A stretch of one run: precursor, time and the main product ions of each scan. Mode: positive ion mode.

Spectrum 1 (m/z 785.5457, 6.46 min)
- minor (up to 5%): 86.098	184.856	496.339	497.343	529.344	602.523
- moderate (5 to 20%): 125.000	184.962
- major (over 20%): 184.073	185.075	783.084

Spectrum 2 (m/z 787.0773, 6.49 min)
- minor (up to 5%): 125.000	784.087
- moderate (5 to 20%): 186.077	772.580	784.579
- major (over 20%): 184.073	185.076

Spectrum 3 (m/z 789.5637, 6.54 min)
- minor (up to 5%): 185.075	186.080	604.532	606.490	623.497	648.504	729.494	735.495	746.481	772.585
- moderate (5 to 20%): 184.072	730.486	731.605	784.588
- major (over 20%): 789.563

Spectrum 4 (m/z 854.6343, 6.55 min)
- moderate (5 to 20%): 184.072
- major (over 20%): 796.586	854.635

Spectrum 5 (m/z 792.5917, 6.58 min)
- minor (up to 5%): 651.533	790.061
- major (over 20%): 184.073	734.569	792.589

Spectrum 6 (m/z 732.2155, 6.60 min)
- minor (up to 5%): 124.999	714.594
- moderate (5 to 20%): 185.075
- major (over 20%): 184.073

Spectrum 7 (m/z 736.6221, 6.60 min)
- minor (up to 5%): 124.999
- moderate (5 to 20%): 734.230
- major (over 20%): 184.072	185.075	186.077

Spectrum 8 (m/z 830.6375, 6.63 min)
- minor (up to 5%): 647.499
- moderate (5 to 20%): 184.072	771.490
- major (over 20%): 772.583

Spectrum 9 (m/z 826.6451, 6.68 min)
- moderate (5 to 20%): 184.072	766.593
- major (over 20%): 768.589

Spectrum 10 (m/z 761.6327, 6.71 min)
- minor (up to 5%): 86.097	166.062	496.339	505.347	578.523
- moderate (5 to 20%): 124.999	184.856	184.961	497.344
- major (over 20%): 184.072	185.074	759.162

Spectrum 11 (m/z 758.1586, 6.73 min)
- minor (up to 5%): 125.000	185.076
- major (over 20%): 184.073

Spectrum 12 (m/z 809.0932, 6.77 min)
- minor (up to 5%): 124.999	604.537
- moderate (5 to 20%): 146.981	185.077	599.501	603.531	626.521	673.522	674.526	723.494	724.504	750.512	797.516	798.516
- major (over 20%): 184.073	625.518	749.508	760.587	761.587	782.567	783.569	809.084

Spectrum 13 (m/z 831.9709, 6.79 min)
- minor (up to 5%): 185.077
- moderate (5 to 20%): 649.517	773.513
- major (over 20%): 184.072	810.600	811.605	812.605

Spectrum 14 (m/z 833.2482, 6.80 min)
- moderate (5 to 20%): 146.980	628.538	673.518	797.519	808.585	809.591	811.606	813.616
- major (over 20%): 184.072	649.517	650.520	773.510	774.513	810.601	812.610

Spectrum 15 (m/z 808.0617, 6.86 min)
- moderate (5 to 20%): 185.075	625.515	749.507
- major (over 20%): 184.073	786.599	787.605	788.605

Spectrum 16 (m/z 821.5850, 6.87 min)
- minor (up to 5%): 506.360	786.612	809.585	813.591	813.621	814.620
- moderate (5 to 20%): 649.520	773.514	811.603	812.608
- major (over 20%): 184.072	810.595

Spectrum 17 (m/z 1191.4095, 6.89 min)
- minor (up to 5%): 788.610	811.602
- moderate (5 to 20%): 184.074	787.604	809.583	1191.393
- major (over 20%): 786.601	808.584	810.599

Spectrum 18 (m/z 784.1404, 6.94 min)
- minor (up to 5%): 369.349	758.562	759.600	780.551	782.086
- moderate (5 to 20%): 185.076
- major (over 20%): 184.072

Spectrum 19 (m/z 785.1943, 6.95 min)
- minor (up to 5%): 124.999	625.530	760.605	761.591	761.618	782.611	783.547
- moderate (5 to 20%): 185.076	760.579	782.564	783.578
- major (over 20%): 184.072

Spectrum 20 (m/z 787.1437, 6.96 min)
- minor (up to 5%): 86.097	524.371	784.090	785.089
- moderate (5 to 20%): 125.000	185.075
- major (over 20%): 184.073

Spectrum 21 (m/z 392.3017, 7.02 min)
- minor (up to 5%): 71.087	113.132	121.028	262.152	279.158
- moderate (5 to 20%): 167.033	168.037	280.161
- major (over 20%): 149.023	150.026

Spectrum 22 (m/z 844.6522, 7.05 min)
- moderate (5 to 20%): 184.072
- major (over 20%): 786.600

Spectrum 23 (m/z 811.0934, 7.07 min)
- minor (up to 5%): 125.000	185.077	651.545	808.024
- moderate (5 to 20%): 786.611	787.602	808.587	809.583	811.095
- major (over 20%): 184.073

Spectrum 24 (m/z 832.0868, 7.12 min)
- minor (up to 5%): 464.328	507.369	529.349	627.531	629.556	689.453	689.950	772.557	791.500	813.617	820.630	824.621	829.928
- moderate (5 to 20%): 184.072	506.361	528.341	649.515	773.508	773.632	810.614	812.613
- major (over 20%): 832.091

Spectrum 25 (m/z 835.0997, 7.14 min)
- minor (up to 5%): 185.076	833.584
- moderate (5 to 20%): 146.980	629.551	630.555	812.612	813.623	822.597	832.939
- major (over 20%): 184.072	651.533	652.535	775.524	776.533	835.099

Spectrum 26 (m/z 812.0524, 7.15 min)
- minor (up to 5%): 125.000	185.076	800.606	810.020
- major (over 20%): 184.073

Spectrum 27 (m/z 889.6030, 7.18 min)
- minor (up to 5%): 163.109	363.175	742.417	782.503	788.604	800.621
- moderate (5 to 20%): 184.072	362.172	524.269	564.347	742.445	743.421	743.459	798.497	801.615	807.612	807.639	829.460
- major (over 20%): 219.173	686.382	799.511	802.625

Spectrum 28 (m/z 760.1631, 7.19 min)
- minor (up to 5%): 125.000	741.622
- moderate (5 to 20%): 185.076
- major (over 20%): 184.073

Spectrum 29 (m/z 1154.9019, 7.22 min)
- moderate (5 to 20%): 184.070	534.515	552.529	574.485	575.478	575.538	781.608	784.549	785.609	786.667	788.600	789.615	810.606	822.586
- major (over 20%): 603.443	762.599	762.628	763.607	764.616	784.581	785.577	1137.794

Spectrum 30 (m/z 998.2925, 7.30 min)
- minor (up to 5%): 267.001	281.047	297.074	341.018	445.155	503.106	519.126	519.148	725.164	741.200	788.635	810.589	810.640	947.218
- moderate (5 to 20%): 355.070	371.101	429.091	445.115	579.534	720.556	963.247
- major (over 20%): 998.284

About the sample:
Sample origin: Mus musculus
Time: 24 weeks of age
Strain: C57BL/6
Treatment: high-fat diet
Material: plasma
Study: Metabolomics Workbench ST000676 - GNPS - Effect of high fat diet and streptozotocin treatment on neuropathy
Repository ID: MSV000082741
